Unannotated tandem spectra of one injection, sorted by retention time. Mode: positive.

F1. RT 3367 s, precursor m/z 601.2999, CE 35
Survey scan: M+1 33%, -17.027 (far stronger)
#1 371.173:12
#2 439.287:66
#3 447.093:13
#4 455.296:19
#5 499.311:13
#6 506.223:19
#7 533.168:19
#8 536.698:24
#9 541.735:12
#10 583.189:100

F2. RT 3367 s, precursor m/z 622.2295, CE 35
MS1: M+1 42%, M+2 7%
#1 215.096:34
#2 343.174:36
#3 373.093:29
#4 461.843:56
#5 477.875:41
#6 562.668:48
#7 568.271:31
#8 590.702:77
#9 598.828:100
#10 608.482:61

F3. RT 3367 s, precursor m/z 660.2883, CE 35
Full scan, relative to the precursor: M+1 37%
#1 233.973:3
#2 466.423:100
#3 480.319:7
#4 484.340:53
#5 498.398:51
#6 524.214:2
#7 539.893:3
#8 622.477:4
#9 642.193:8
#10 643.331:3

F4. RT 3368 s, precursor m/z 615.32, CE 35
#1 413.150:100
#2 420.305:51
#3 421.267:67
#4 438.468:52
#5 439.515:93
#6 451.705:35
#7 468.297:56
#8 469.213:57
#9 596.726:39
#10 597.382:89

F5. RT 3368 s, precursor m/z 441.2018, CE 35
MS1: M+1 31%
#1 176.998:64
#2 247.222:27
#3 248.130:14
#4 265.212:42
#5 291.163:100
#6 326.932:5
#7 395.315:7
#8 422.438:13
#9 423.220:26
#10 424.407:14

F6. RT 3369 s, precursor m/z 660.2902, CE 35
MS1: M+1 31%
#1 235.217:2
#2 466.433:100
#3 480.336:5
#4 484.300:33
#5 498.442:26
#6 570.615:2
#7 622.230:4
#8 642.177:4

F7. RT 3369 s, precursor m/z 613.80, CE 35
#1 313.270:10
#2 420.460:100
#3 438.439:58
#4 450.363:15
#5 451.985:9
#6 468.330:69
#7 523.604:16
#8 553.159:22
#9 595.407:34
#10 596.286:13

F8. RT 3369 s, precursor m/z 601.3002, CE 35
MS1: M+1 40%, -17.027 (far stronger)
#1 317.153:49
#2 436.204:77
#3 437.731:85
#4 438.444:67
#5 439.456:76
#6 481.185:56
#7 502.415:45
#8 511.259:66
#9 541.848:61
#10 583.324:100

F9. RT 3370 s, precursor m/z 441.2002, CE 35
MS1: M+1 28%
#1 177.202:92
#2 247.190:44
#3 291.046:100
#4 317.243:18
#5 323.114:9
#6 381.401:16
#7 396.118:11
#8 409.728:25
#9 410.340:23
#10 423.397:27

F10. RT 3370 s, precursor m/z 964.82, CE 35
#1 359.412:32
#2 622.283:100
#3 757.601:50
#4 946.563:76

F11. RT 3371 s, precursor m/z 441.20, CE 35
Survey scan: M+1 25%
#1 176.998:60
#2 247.124:33
#3 248.213:12
#4 265.234:28
#5 291.139:100
#6 311.204:4
#7 351.123:4
#8 405.134:4
#9 423.237:26
#10 424.313:21

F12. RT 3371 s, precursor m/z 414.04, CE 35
#1 251.281:13
#2 269.228:6
#3 281.317:7
#4 294.073:11
#5 301.326:16
#6 324.148:80
#7 353.226:25
#8 385.285:8
#9 395.321:100
#10 396.335:43

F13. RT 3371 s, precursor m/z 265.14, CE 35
#1 151.032:17
#2 162.927:11
#3 180.967:11
#4 191.087:12
#5 201.082:15
#6 205.115:52
#7 209.023:72
#8 219.093:26
#9 229.134:35
#10 247.099:100

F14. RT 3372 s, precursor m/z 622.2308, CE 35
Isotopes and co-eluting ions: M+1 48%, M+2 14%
#1 325.381:100
#2 336.091:59
#3 356.215:47
#4 486.483:63
#5 512.598:32
#6 531.304:44
#7 533.360:79
#8 584.516:85
#9 594.325:70
#10 604.713:53

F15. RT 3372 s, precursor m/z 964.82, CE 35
#1 370.834:69
#2 508.087:100
#3 542.150:31
#4 873.247:60
#5 910.640:35

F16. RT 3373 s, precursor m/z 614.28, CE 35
#1 275.332:4
#2 420.422:100
#3 438.369:50
#4 450.320:36
#5 452.343:2
#6 468.441:37
#7 596.253:7
#8 597.461:3

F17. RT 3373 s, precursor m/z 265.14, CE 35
#1 150.940:33
#2 165.048:9
#3 173.100:10
#4 181.123:23
#5 187.056:9
#6 201.011:29
#7 205.209:15
#8 209.089:62
#9 218.928:17
#10 247.234:100

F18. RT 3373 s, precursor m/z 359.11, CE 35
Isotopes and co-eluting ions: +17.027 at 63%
#1 183.032:6
#2 249.037:8
#3 281.214:5
#4 309.172:9
#5 310.223:8
#6 323.245:32
#7 327.273:8
#8 341.311:100
#9 342.159:5
#10 350.222:16

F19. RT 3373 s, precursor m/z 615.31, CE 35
#1 420.359:100
#2 421.322:37
#3 438.251:50
#4 439.325:27
#5 450.395:41
#6 451.344:20
#7 468.236:36
#8 469.242:33
#9 571.344:5
#10 597.121:19

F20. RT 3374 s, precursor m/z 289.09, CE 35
#1 127.011:44
#2 144.979:7
#3 152.874:7
#4 200.121:11
#5 216.968:8
#6 234.986:7
#7 253.001:21
#8 261.226:16
#9 271.030:100
#10 280.195:27

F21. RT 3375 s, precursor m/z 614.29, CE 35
#1 204.147:2
#2 275.118:11
#3 420.335:100
#4 438.373:56
#5 450.436:50
#6 451.484:4
#7 468.252:72
#8 533.395:2
#9 582.194:2
#10 596.268:3

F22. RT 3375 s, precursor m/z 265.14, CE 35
#1 151.026:11
#2 180.896:22
#3 187.222:14
#4 190.902:9
#5 201.134:11
#6 205.020:41
#7 209.118:69
#8 219.068:20
#9 229.140:33
#10 247.033:100

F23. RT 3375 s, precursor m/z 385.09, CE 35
#1 259.002:10
#2 276.980:36
#3 294.300:12
#4 295.044:60
#5 306.996:7
#6 324.931:47
#7 349.031:27
#8 366.294:8
#9 367.122:100
#10 375.742:10

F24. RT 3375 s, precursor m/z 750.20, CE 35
#1 590.471:45
#2 623.264:26
#3 677.708:47
#4 685.291:28
#5 688.932:28
#6 705.654:38
#7 712.685:22
#8 714.243:100
#9 720.512:83
#10 732.510:95

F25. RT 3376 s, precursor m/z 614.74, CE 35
#1 275.179:4
#2 388.404:4
#3 420.458:86
#4 438.369:100
#5 450.406:55
#6 468.314:49
#7 469.354:5
#8 571.299:4
#9 596.142:6
#10 596.960:5

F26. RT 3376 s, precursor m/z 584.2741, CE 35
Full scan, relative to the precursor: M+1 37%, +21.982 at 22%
#1 275.223:3
#2 420.394:95
#3 438.363:100

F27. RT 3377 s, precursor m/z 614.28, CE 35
#1 275.165:4
#2 420.378:100
#3 438.319:55
#4 450.408:49
#5 468.272:51
#6 596.164:5
#7 599.656:2

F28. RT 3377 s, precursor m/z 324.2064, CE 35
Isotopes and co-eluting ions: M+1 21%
#1 212.109:5
#2 268.252:100
#3 281.203:17

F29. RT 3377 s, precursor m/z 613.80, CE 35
#1 275.128:10
#2 420.333:93
#3 438.191:65
#4 450.432:100
#5 468.401:86
#6 511.562:6
#7 556.201:5
#8 559.513:5
#9 595.388:8
#10 596.461:10

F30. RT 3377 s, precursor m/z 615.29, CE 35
#1 275.249:8
#2 420.371:100
#3 421.319:51
#4 438.325:59
#5 439.365:28
#6 450.398:72
#7 451.393:38
#8 468.281:54
#9 469.278:54
#10 515.949:5

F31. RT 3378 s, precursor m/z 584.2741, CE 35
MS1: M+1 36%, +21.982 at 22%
#1 275.207:2
#2 420.347:96
#3 438.277:100
#4 464.165:2

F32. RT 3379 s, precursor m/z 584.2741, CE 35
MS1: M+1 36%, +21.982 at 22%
#1 276.334:4
#2 420.429:65
#3 421.369:93
#4 434.925:3
#5 438.332:65
#6 439.348:100
#7 527.550:2
#8 533.184:4
#9 567.145:2
#10 567.853:2

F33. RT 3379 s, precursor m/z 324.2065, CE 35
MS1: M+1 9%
#1 268.161:100
#2 281.242:10

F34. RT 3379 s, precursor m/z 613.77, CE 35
#1 305.273:4
#2 420.381:85
#3 438.257:47
#4 439.080:8
#5 449.709:7
#6 450.447:100
#7 468.327:90
#8 498.863:4
#9 523.121:8
#10 596.113:7

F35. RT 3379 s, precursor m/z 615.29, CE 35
#1 420.286:94
#2 421.256:94
#3 438.307:72
#4 439.459:58
#5 450.444:90
#6 451.428:73
#7 468.269:100
#8 469.324:73
#9 596.810:11
#10 597.440:7

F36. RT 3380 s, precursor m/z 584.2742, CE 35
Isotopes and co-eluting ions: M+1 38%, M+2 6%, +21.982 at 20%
#1 275.155:4
#2 420.343:100
#3 438.253:96
#4 450.026:2
#5 566.275:5

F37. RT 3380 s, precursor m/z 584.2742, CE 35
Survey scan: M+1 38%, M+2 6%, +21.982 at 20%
#1 275.254:3
#2 420.342:100
#3 421.414:68
#4 438.312:85
#5 439.312:81
#6 494.836:2
#7 566.892:3
#8 567.519:2

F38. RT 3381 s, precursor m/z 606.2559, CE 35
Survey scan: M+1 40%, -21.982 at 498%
#1 286.309:3
#2 403.113:3
#3 423.185:9
#4 442.192:8
#5 460.345:100
#6 516.124:11
#7 559.466:3
#8 587.328:7
#9 588.299:17
#10 589.566:3

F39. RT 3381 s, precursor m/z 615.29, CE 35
#1 275.274:7
#2 420.382:100
#3 421.437:62
#4 438.319:55
#5 439.395:31
#6 450.333:92
#7 451.422:61
#8 468.282:84
#9 469.427:49
#10 596.725:6

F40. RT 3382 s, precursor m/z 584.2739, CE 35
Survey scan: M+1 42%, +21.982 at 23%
#1 275.263:3
#2 397.316:3
#3 420.337:55
#4 421.347:100
#5 422.450:4
#6 438.319:34
#7 439.351:68
#8 465.214:5
#9 567.311:10

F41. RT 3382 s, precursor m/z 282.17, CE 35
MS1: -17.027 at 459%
#1 192.205:35
#2 218.843:42
#3 235.999:22
#4 241.110:33
#5 246.078:19
#6 251.033:41
#7 253.941:25
#8 264.163:100
#9 265.022:69
#10 273.079:60

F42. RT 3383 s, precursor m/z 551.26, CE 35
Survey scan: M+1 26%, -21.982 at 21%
#1 287.119:100
#2 363.324:3
#3 375.159:6
#4 477.064:3
#5 491.388:3
#6 505.147:2
#7 515.229:2
#8 533.399:8

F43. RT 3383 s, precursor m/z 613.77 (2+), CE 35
#1 204.238:4
#2 282.052:3
#3 305.559:3
#4 420.391:73
#5 438.285:37
#6 450.376:100
#7 451.628:4
#8 468.419:83
#9 539.205:3
#10 596.275:4

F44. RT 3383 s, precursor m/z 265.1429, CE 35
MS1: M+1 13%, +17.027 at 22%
#1 136.040:3
#2 188.146:6
#3 206.189:6
#4 210.221:7
#5 220.214:18
#6 224.151:4
#7 225.211:6
#8 230.194:9
#9 238.193:41
#10 248.135:100

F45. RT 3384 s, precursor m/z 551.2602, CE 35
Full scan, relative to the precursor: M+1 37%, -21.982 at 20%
#1 268.940:3
#2 287.212:100
#3 499.456:2
#4 502.798:3
#5 515.229:4
#6 528.892:2
#7 533.211:13
#8 542.831:2

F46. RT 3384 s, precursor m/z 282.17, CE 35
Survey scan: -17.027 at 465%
#1 192.041:3
#2 192.858:4
#3 221.920:7
#4 236.052:8
#5 254.269:3
#6 264.276:18
#7 265.036:100
#8 270.035:3
#9 273.272:4

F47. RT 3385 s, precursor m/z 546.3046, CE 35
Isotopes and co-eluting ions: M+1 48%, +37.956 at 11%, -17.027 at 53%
#1 173.161:30
#2 252.201:31
#3 413.745:61
#4 452.668:33
#5 464.128:41
#6 487.145:44
#7 514.550:40
#8 518.986:53
#9 528.370:100
#10 529.026:62

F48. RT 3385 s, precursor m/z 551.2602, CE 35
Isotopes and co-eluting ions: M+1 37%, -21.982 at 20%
#1 287.173:75
#2 288.209:100
#3 311.878:4
#4 372.043:4
#5 425.715:6
#6 490.680:5
#7 516.248:5
#8 524.370:5
#9 534.282:34
#10 535.281:7

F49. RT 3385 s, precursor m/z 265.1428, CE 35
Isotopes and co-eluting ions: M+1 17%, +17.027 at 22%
#1 109.034:2
#2 202.094:6
#3 205.914:5
#4 210.064:7
#5 220.170:11
#6 230.150:4
#7 238.255:40
#8 248.147:100
#9 249.189:4
#10 256.750:4

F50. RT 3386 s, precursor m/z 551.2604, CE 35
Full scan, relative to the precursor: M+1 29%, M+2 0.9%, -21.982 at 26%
#1 287.254:100
#2 533.316:7

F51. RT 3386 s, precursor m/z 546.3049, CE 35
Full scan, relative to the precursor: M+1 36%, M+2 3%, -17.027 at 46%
#1 220.031:15
#2 397.226:13
#3 426.188:12
#4 450.437:14
#5 456.788:81
#6 462.319:59
#7 464.130:10
#8 492.806:20
#9 525.231:19
#10 528.298:100

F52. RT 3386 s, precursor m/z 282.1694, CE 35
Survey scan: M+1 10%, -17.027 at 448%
#1 158.811:10
#2 234.755:8
#3 236.042:27
#4 241.190:28
#5 247.228:29
#6 259.175:8
#7 264.154:50
#8 265.136:100
#9 267.179:18
#10 273.266:16

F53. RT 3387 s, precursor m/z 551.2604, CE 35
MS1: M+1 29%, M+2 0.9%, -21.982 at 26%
#1 186.081:5
#2 287.209:100
#3 288.150:62
#4 288.971:3
#5 338.261:4
#6 516.130:2
#7 524.555:2
#8 534.342:20

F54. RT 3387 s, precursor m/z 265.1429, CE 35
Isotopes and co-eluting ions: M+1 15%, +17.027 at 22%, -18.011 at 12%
#1 135.032:2
#2 206.036:3
#3 210.208:6
#4 220.193:18
#5 238.239:42
#6 248.163:100
#7 249.224:3

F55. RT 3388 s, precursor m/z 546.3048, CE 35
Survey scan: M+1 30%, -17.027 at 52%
#1 350.310:37
#2 352.956:52
#3 355.105:48
#4 366.289:59
#5 418.339:26
#6 434.391:74
#7 509.506:56
#8 511.304:29
#9 528.440:100
#10 529.368:73

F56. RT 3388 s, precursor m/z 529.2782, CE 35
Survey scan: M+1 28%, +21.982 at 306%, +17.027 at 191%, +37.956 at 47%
#1 247.165:59
#2 264.818:62
#3 377.327:8
#4 427.478:10
#5 439.412:23
#6 455.528:16
#7 492.718:10
#8 493.403:15
#9 499.460:10
#10 511.092:100

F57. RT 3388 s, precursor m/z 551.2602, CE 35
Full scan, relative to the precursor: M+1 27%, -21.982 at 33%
#1 287.159:100
#2 288.136:91
#3 354.062:3
#4 489.703:2
#5 533.281:3
#6 534.289:21
#7 535.102:3

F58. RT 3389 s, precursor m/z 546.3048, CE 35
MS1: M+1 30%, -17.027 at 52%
#1 283.117:42
#2 385.199:18
#3 416.060:14
#4 421.335:14
#5 456.238:12
#6 487.320:16
#7 498.033:17
#8 529.299:100
#9 532.267:20
#10 536.360:12

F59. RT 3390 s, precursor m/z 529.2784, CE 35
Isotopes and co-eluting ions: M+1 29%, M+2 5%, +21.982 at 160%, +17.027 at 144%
#1 172.101:11
#2 201.146:16
#3 229.064:44
#4 247.130:100
#5 264.938:70
#6 365.320:12
#7 377.322:23
#8 492.690:29
#9 511.275:94
#10 521.082:23

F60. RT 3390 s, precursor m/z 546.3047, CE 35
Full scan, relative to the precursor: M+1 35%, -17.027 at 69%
#1 220.061:9
#2 282.961:21
#3 444.494:13
#4 457.241:8
#5 522.983:11
#6 529.263:100
#7 530.334:11
#8 537.849:10
#9 538.899:13
#10 544.116:5

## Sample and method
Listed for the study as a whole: food metagenome, blank sample
Mass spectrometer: LTQ-FT (Thermo Fisher Scientific)
Sample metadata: food: Honey; organism: food metagenome
Data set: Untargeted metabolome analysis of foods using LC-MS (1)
